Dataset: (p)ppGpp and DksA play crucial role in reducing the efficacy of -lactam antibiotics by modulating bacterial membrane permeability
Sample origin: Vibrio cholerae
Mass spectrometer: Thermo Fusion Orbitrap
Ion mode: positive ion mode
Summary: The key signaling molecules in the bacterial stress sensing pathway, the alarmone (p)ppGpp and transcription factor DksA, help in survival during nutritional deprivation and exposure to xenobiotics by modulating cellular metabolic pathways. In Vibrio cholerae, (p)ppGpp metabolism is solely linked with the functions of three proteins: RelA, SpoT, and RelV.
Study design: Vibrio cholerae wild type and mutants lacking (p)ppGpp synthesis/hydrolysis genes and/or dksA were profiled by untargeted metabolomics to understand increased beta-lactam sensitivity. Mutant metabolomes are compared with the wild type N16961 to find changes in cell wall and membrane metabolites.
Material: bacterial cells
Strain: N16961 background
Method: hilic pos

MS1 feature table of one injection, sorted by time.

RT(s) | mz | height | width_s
413 | 280.1625 | 1.2e4 | 73
413 | 158.0965 | 1.1e4 | 133
413 | 192.0689 | 1.1e4 | 7
413 | 189.0692 | 1.1e4 | 7
413 | 293.1748 | 9.5e3 | 39
413 | 256.8339 | 7.4e3 | 23
413 | 388.3423 | 6.1e3 | 30
413 | 152.8883 | 6.0e3 | 12
415 | 705.1850 | 9.8e4 | 9
415 | 103.0755 | 5.7e4 | 143
415 | 667.2293 | 5.4e4 | 7
415 | 419.3157 | 5.2e4 | 127
415 | 129.1023 | 1.4e4 | 23
415 | 104.9924 | 1.3e4 | 50
415 | 368.7223 | 8.4e3 | 16
415 | 86.0966 | 7.3e3 | 35
415 | 256.2635 | 6.7e3 | 39
415 | 318.7195 | 6.1e3 | 18
415 | 428.7254 | 6.1e3 | 20
415 | 337.3143 | 5.9e3 | 34
417 | 191.1026 | 4.8e4 | 11
417 | 139.1118 | 3.5e4 | 267
417 | 128.0707 | 3.4e4 | 11
417 | 289.2738 | 2.2e4 | 65
417 | 259.2268 | 1.5e4 | 130
417 | 107.0704 | 1.4e4 | 97
417 | 199.1693 | 1.4e4 | 99
417 | 175.1329 | 1.4e4 | 135
417 | 141.1638 | 1.2e4 | 112
417 | 246.7841 | 1.1e4 | 21
417 | 382.6989 | 1.1e4 | 20
417 | 320.7168 | 1.0e4 | 16
417 | 330.7665 | 9.7e3 | 20
417 | 244.7870 | 8.9e3 | 21
417 | 264.7555 | 8.1e3 | 12
417 | 366.7250 | 7.8e3 | 18
417 | 199.2057 | 7.6e3 | 51
417 | 98.9190 | 7.3e3 | 27
417 | 452.3220 | 6.8e3 | 35
417 | 323.2987 | 6.7e3 | 23
417 | 170.8544 | 6.0e3 | 16
417 | 322.7140 | 6.0e3 | 12
418 | 89.1075 | 9.5e4 | 27
418 | 463.1459 | 4.1e4 | 62
418 | 157.1223 | 2.6e4 | 361
418 | 144.9275 | 2.3e4 | 20
418 | 127.1231 | 2.2e4 | 103
418 | 360.7169 | 2.1e4 | 28
418 | 262.7581 | 1.6e4 | 18
418 | 226.8208 | 1.3e4 | 18
418 | 280.0967 | 1.2e4 | 51
418 | 302.7506 | 1.2e4 | 16
418 | 217.1071 | 1.1e4 | 53
418 | 336.6908 | 1.1e4 | 16
418 | 249.0635 | 9.9e3 | 7
418 | 264.2534 | 9.7e3 | 80
418 | 282.2217 | 8.9e3 | 48
418 | 136.1050 | 8.0e3 | 46
418 | 184.0455 | 6.4e3 | 11
418 | 199.0390 | 6.1e3 | 28
418 | 142.0350 | 5.9e3 | 34
420 | 279.1591 | 5.9e4 | 111
420 | 464.1432 | 2.6e4 | 85
420 | 308.7665 | 2.3e4 | 27
420 | 290.8004 | 2.2e4 | 18
420 | 234.8339 | 2.1e4 | 28
420 | 288.7820 | 2.0e4 | 32
420 | 420.3191 | 1.8e4 | 57
420 | 186.8283 | 1.5e4 | 20
420 | 310.7640 | 1.5e4 | 20
420 | 384.6963 | 1.5e4 | 20
420 | 247.2268 | 1.5e4 | 94
420 | 260.7609 | 1.5e4 | 18
420 | 364.7329 | 1.3e4 | 20
420 | 316.7274 | 1.2e4 | 7
420 | 436.6471 | 1.1e4 | 25
420 | 292.2200 | 1.1e4 | 50
420 | 250.8653 | 9.9e3 | 14
420 | 366.7306 | 9.9e3 | 14
420 | 610.1843 | 9.6e3 | 51
420 | 408.7228 | 8.9e3 | 14
420 | 99.0806 | 8.9e3 | 41
420 | 282.8397 | 8.0e3 | 16
420 | 546.6533 | 7.7e3 | 21
420 | 153.1274 | 7.0e3 | 35
420 | 536.6033 | 6.7e3 | 7
422 | 324.7404 | 4.5e4 | 9
422 | 242.7948 | 3.1e4 | 9
422 | 326.7380 | 2.8e4 | 16
422 | 400.6704 | 2.1e4 | 7
422 | 380.7069 | 2.0e4 | 7
422 | 244.7919 | 2.0e4 | 21
422 | 424.6969 | 1.9e4 | 5
422 | 372.7461 | 1.8e4 | 7
422 | 426.6944 | 1.7e4 | 5
422 | 202.9694 | 8.0e3 | 12
424 | 250.8078 | 9.7e4 | 11
424 | 306.7743 | 8.1e4 | 11
424 | 638.7010 | 6.2e4 | 9
424 | 388.7200 | 5.5e4 | 11
424 | 350.7641 | 5.1e4 | 11
424 | 450.7204 | 4.6e4 | 11
424 | 308.7720 | 4.6e4 | 11
424 | 550.6765 | 4.4e4 | 9
424 | 390.7177 | 3.7e4 | 11
424 | 252.8055 | 3.6e4 | 11
424 | 676.6565 | 3.5e4 | 9
424 | 614.6749 | 3.5e4 | 9
424 | 650.6329 | 3.4e4 | 9
424 | 452.7181 | 3.3e4 | 11
424 | 478.7422 | 2.9e4 | 9
424 | 416.7419 | 2.9e4 | 9
424 | 352.7618 | 2.8e4 | 11
424 | 552.6745 | 2.8e4 | 9
424 | 294.9294 | 2.8e4 | 12
424 | 514.6999 | 2.5e4 | 9
424 | 812.5891 | 2.2e4 | 9
424 | 586.6532 | 1.8e4 | 11
424 | 312.8082 | 1.6e4 | 11
426 | 316.7857 | 8.7e4 | 9
426 | 476.7441 | 8.4e4 | 11
426 | 114.8939 | 7.2e4 | 12
426 | 414.7439 | 5.7e4 | 9
426 | 378.7860 | 4.3e4 | 9
426 | 370.7539 | 4.1e4 | 9
426 | 168.8622 | 3.7e4 | 11
426 | 674.6964 | 3.4e4 | 7
426 | 448.7413 | 3.0e4 | 9
426 | 136.9587 | 2.8e4 | 7
426 | 712.6333 | 2.7e4 | 9
426 | 536.7654 | 2.4e4 | 9
426 | 512.7210 | 2.4e4 | 9
426 | 678.6550 | 2.4e4 | 9
426 | 648.6537 | 2.1e4 | 9
426 | 812.6084 | 1.9e4 | 7
426 | 372.7522 | 1.7e4 | 9
426 | 676.6758 | 1.6e4 | 7
426 | 317.1150 | 1.4e4 | 12
426 | 273.1099 | 9.7e3 | 11
427 | 532.8253 | 9.9e4 | 7
427 | 124.9227 | 9.6e4 | 9
427 | 632.7816 | 9.4e4 | 7
427 | 474.7649 | 9.3e4 | 9
427 | 348.7848 | 9.3e4 | 9
427 | 428.7958 | 9.2e4 | 7
427 | 670.7377 | 9.2e4 | 7
427 | 474.7836 | 9.1e4 | 7
427 | 488.8358 | 8.7e4 | 7
427 | 570.7626 | 8.5e4 | 7
427 | 271.1307 | 8.3e4 | 14
427 | 388.8607 | 7.8e4 | 7
427 | 432.8511 | 7.8e4 | 7
427 | 276.8505 | 7.7e4 | 7
427 | 456.7909 | 7.4e4 | 7
427 | 138.9194 | 7.4e4 | 11
427 | 304.8629 | 7.0e4 | 7
427 | 294.8799 | 7.0e4 | 7
427 | 608.7184 | 6.5e4 | 7
427 | 634.7610 | 6.4e4 | 7
427 | 634.7423 | 6.3e4 | 7
427 | 376.8067 | 6.1e4 | 7
427 | 376.8256 | 6.0e4 | 7
427 | 322.8748 | 5.9e4 | 7
427 | 672.7170 | 5.9e4 | 7
427 | 446.7619 | 5.7e4 | 7
427 | 336.8715 | 5.7e4 | 7
427 | 406.8267 | 5.7e4 | 7
427 | 194.9047 | 5.5e4 | 7
427 | 350.7826 | 5.1e4 | 9
427 | 672.6981 | 5.0e4 | 7
427 | 414.7625 | 4.8e4 | 9
427 | 770.6748 | 4.8e4 | 7
427 | 434.8299 | 4.8e4 | 7
427 | 534.7861 | 4.7e4 | 7
427 | 534.8044 | 4.6e4 | 7
427 | 572.7607 | 4.5e4 | 7
427 | 572.7419 | 4.4e4 | 7
427 | 278.8661 | 4.4e4 | 7
427 | 554.7679 | 4.1e4 | 7
427 | 268.8367 | 4.1e4 | 9
427 | 360.8120 | 4.1e4 | 9
427 | 610.7169 | 4.1e4 | 7
427 | 510.7416 | 3.9e4 | 7
427 | 448.7595 | 3.8e4 | 7
427 | 636.7217 | 3.8e4 | 7
427 | 474.8022 | 3.7e4 | 7
427 | 483.0758 | 3.6e4 | 11
427 | 408.8243 | 3.5e4 | 7
427 | 408.8060 | 3.5e4 | 9
427 | 526.7727 | 3.4e4 | 7
427 | 476.7628 | 3.4e4 | 7
427 | 79.9899 | 3.2e4 | 11
427 | 506.7832 | 3.1e4 | 7
427 | 636.7403 | 3.1e4 | 7
427 | 808.6305 | 3.0e4 | 7
427 | 458.7893 | 2.9e4 | 9
427 | 574.7211 | 2.8e4 | 7
427 | 574.7399 | 2.8e4 | 7
427 | 610.8518 | 2.8e4 | 10
427 | 536.7836 | 2.8e4 | 7
427 | 708.6751 | 2.7e4 | 7
427 | 116.8910 | 2.4e4 | 12
427 | 453.1676 | 2.4e4 | 12
427 | 450.7389 | 2.2e4 | 9
427 | 312.8450 | 2.2e4 | 7
427 | 404.7512 | 2.2e4 | 9
427 | 810.6100 | 2.0e4 | 7
427 | 512.7393 | 2.0e4 | 9
427 | 518.8106 | 2.0e4 | 7
427 | 392.9064 | 1.8e4 | 7
427 | 203.0855 | 1.7e4 | 35
427 | 546.7184 | 1.6e4 | 7
427 | 329.1726 | 1.4e4 | 12
427 | 203.0811 | 1.4e4 | 16
427 | 357.2402 | 1.2e4 | 11
429 | 512.8743 | 6.8e4 | 9
429 | 234.9612 | 3.3e4 | 7
429 | 210.8727 | 3.2e4 | 9
429 | 772.6541 | 3.2e4 | 7
429 | 552.8096 | 2.9e4 | 7
429 | 610.6968 | 2.6e4 | 9
429 | 278.9518 | 9.3e3 | 11
431 | 231.0994 | 9.8e4 | 14
431 | 302.9046 | 9.2e4 | 9
431 | 454.8326 | 8.4e4 | 10
431 | 416.8954 | 6.6e4 | 9
431 | 358.8536 | 3.8e4 | 9
431 | 396.7908 | 3.3e4 | 9
431 | 289.1411 | 3.2e4 | 12
431 | 456.8117 | 3.2e4 | 7
431 | 400.8816 | 2.7e4 | 7
431 | 470.8640 | 2.5e4 | 10
434 | 318.9001 | 8.1e4 | 7
436 | 624.9307 | 9.5e4 | 7
436 | 646.9126 | 9.4e4 | 16
436 | 202.9435 | 9.2e4 | 11
436 | 586.8914 | 8.9e4 | 18
436 | 438.9164 | 8.4e4 | 9
436 | 142.9481 | 8.2e4 | 11
436 | 668.8941 | 7.8e4 | 7
436 | 504.8881 | 6.8e4 | 7
436 | 602.9226 | 6.4e4 | 16
436 | 328.9362 | 4.8e4 | 16
436 | 82.9450 | 4.2e4 | 9
438 | 656.9134 | 9.4e4 | 7
438 | 533.9091 | 9.1e4 | 14
438 | 270.1745 | 9.1e4 | 14
438 | 810.9186 | 8.8e4 | 14
438 | 760.9324 | 8.5e4 | 12
438 | 526.9467 | 8.3e4 | 10
438 | 567.9487 | 8.2e4 | 12
438 | 902.9232 | 7.7e4 | 12
438 | 861.9214 | 7.2e4 | 12
438 | 727.4381 | 7.1e4 | 12
438 | 706.9335 | 7.1e4 | 7
438 | 492.9426 | 7.0e4 | 16
438 | 719.9289 | 7.0e4 | 12
438 | 246.9331 | 7.0e4 | 16
438 | 432.9218 | 6.7e4 | 16
438 | 510.9377 | 6.6e4 | 12
438 | 502.9402 | 6.6e4 | 12
438 | 820.9202 | 6.4e4 | 12
438 | 686.4363 | 6.1e4 | 12
438 | 187.6766 | 5.8e4 | 14
438 | 469.4480 | 5.6e4 | 12
438 | 794.9235 | 5.6e4 | 12
438 | 186.3180 | 5.6e4 | 16
438 | 712.9205 | 5.2e4 | 14
438 | 801.9312 | 5.0e4 | 7
438 | 645.4348 | 4.5e4 | 12
438 | 434.9841 | 4.1e4 | 12
438 | 482.9428 | 4.0e4 | 16
438 | 162.9510 | 3.9e4 | 18
438 | 104.7072 | 3.5e4 | 9
438 | 548.9146 | 3.1e4 | 14
439 | 584.9433 | 9.8e4 | 12
439 | 596.9272 | 9.2e4 | 14
439 | 592.4527 | 9.1e4 | 12
439 | 255.1567 | 8.9e4 | 19
439 | 960.9648 | 7.9e4 | 9
439 | 105.0053 | 7.7e4 | 14
439 | 625.9452 | 7.4e4 | 10
439 | 486.9769 | 6.6e4 | 10
439 | 270.9776 | 6.3e4 | 16
439 | 543.9418 | 6.0e4 | 12
439 | 768.4395 | 6.0e4 | 12
439 | 607.9595 | 5.3e4 | 11
439 | 850.4427 | 4.9e4 | 10
439 | 555.0002 | 3.3e4 | 11
441 | 187.0274 | 9.8e4 | 11
441 | 186.9652 | 9.3e4 | 10
441 | 707.9482 | 9.0e4 | 12
441 | 879.4631 | 8.5e4 | 9
441 | 105.0058 | 7.8e4 | 11
441 | 742.9674 | 7.4e4 | 14
441 | 215.1255 | 7.4e4 | 25
441 | 269.0468 | 7.3e4 | 11
441 | 104.9801 | 7.3e4 | 9
441 | 871.9535 | 6.4e4 | 10
441 | 719.9734 | 6.3e4 | 9
441 | 492.9603 | 6.2e4 | 12
441 | 404.9733 | 5.7e4 | 12
441 | 502.9711 | 5.7e4 | 14
441 | 568.9796 | 5.4e4 | 10
441 | 598.9903 | 5.3e4 | 12
441 | 573.4647 | 5.2e4 | 10
441 | 912.9558 | 4.4e4 | 9
441 | 185.1149 | 3.5e4 | 18
441 | 105.0556 | 3.3e4 | 16
443 | 859.9732 | 9.9e4 | 9
443 | 989.9864 | 9.5e4 | 7
443 | 643.4868 | 9.1e4 | 7
443 | 637.9710 | 8.9e4 | 10
443 | 267.8305 | 8.6e4 | 14
443 | 908.4847 | 8.5e4 | 9
443 | 597.5124 | 8.3e4 | 7
443 | 666.9460 | 8.2e4 | 12
443 | 949.4849 | 7.1e4 | 9
443 | 819.4736 | 7.0e4 | 7
443 | 941.9770 | 6.5e4 | 9
443 | 269.2579 | 6.2e4 | 7
443 | 655.4675 | 6.2e4 | 7
443 | 696.4692 | 6.0e4 | 7
443 | 614.4665 | 5.9e4 | 10
443 | 574.9631 | 4.4e4 | 9
443 | 650.9822 | 4.1e4 | 7
443 | 804.9454 | 4.1e4 | 12
443 | 901.4770 | 4.1e4 | 7
443 | 130.9578 | 3.5e4 | 18
445 | 725.4895 | 9.8e4 | 9
445 | 978.0057 | 9.4e4 | 7
445 | 888.9946 | 9.1e4 | 7
445 | 838.4618 | 9.0e4 | 11
445 | 833.9664 | 8.7e4 | 9
445 | 809.9428 | 8.7e4 | 14
445 | 766.4910 | 8.4e4 | 9
445 | 807.4931 | 8.2e4 | 7
445 | 929.9967 | 8.0e4 | 7
445 | 298.2433 | 7.3e4 | 19
445 | 328.9542 | 7.1e4 | 16
445 | 410.9571 | 7.1e4 | 14
445 | 576.4786 | 6.8e4 | 12
445 | 920.4654 | 6.6e4 | 9
445 | 868.9605 | 5.8e4 | 12
445 | 737.4704 | 5.5e4 | 9
445 | 467.1023 | 5.4e4 | 18
445 | 623.9551 | 5.1e4 | 14
445 | 649.9522 | 4.5e4 | 9
445 | 809.4414 | 4.5e4 | 10
445 | 104.9293 | 3.3e4 | 14
446 | 599.9382 | 9.9e4 | 7
446 | 763.9442 | 9.9e4 | 7
446 | 640.9396 | 9.8e4 | 7
446 | 882.9552 | 7.8e4 | 12
446 | 727.9401 | 7.7e4 | 14
446 | 516.9667 | 7.3e4 | 7
446 | 598.9689 | 5.3e4 | 14
446 | 541.9516 | 3.6e4 | 12
448 | 520.9196 | 8.8e4 | 16
448 | 203.9727 | 6.6e4 | 5
448 | 520.9456 | 4.2e4 | 16
450 | 332.8949 | 8.5e4 | 5
450 | 146.9256 | 8.0e4 | 9
450 | 340.8822 | 7.8e4 | 5
450 | 226.9306 | 5.3e4 | 5
450 | 186.9121 | 4.7e4 | 7
450 | 296.9183 | 4.5e4 | 5
450 | 284.8891 | 3.6e4 | 11
450 | 258.9359 | 3.6e4 | 9
450 | 273.1672 | 2.5e4 | 11
452 | 308.8505 | 6.6e4 | 7
452 | 242.8786 | 6.1e4 | 9
452 | 310.8476 | 2.9e4 | 7
452 | 348.8429 | 2.3e4 | 7
452 | 284.8634 | 2.2e4 | 5
452 | 244.8709 | 1.9e4 | 7
452 | 372.8300 | 1.8e4 | 7
452 | 244.8757 | 1.8e4 | 11
452 | 392.8328 | 1.6e4 | 7
452 | 454.8332 | 1.6e4 | 7
452 | 324.8817 | 1.5e4 | 7
452 | 286.8605 | 9.9e3 | 7
452 | 220.9144 | 8.0e3 | 12
454 | 266.8657 | 6.1e4 | 14
454 | 202.8860 | 2.6e4 | 16
454 | 218.9174 | 2.5e4 | 12
454 | 306.8583 | 2.5e4 | 11
454 | 300.8372 | 2.2e4 | 11
454 | 348.8689 | 1.8e4 | 11
454 | 364.8169 | 1.5e4 | 9
454 | 302.8344 | 1.4e4 | 11
454 | 384.7802 | 1.2e4 | 11
454 | 368.8063 | 1.2e4 | 7
454 | 286.8684 | 1.1e4 | 11
454 | 340.8557 | 1.0e4 | 11
454 | 470.8072 | 9.6e3 | 14
454 | 430.7886 | 9.4e3 | 7
454 | 246.8678 | 9.1e3 | 7
454 | 318.8033 | 9.0e3 | 16
454 | 195.1223 | 8.0e3 | 7
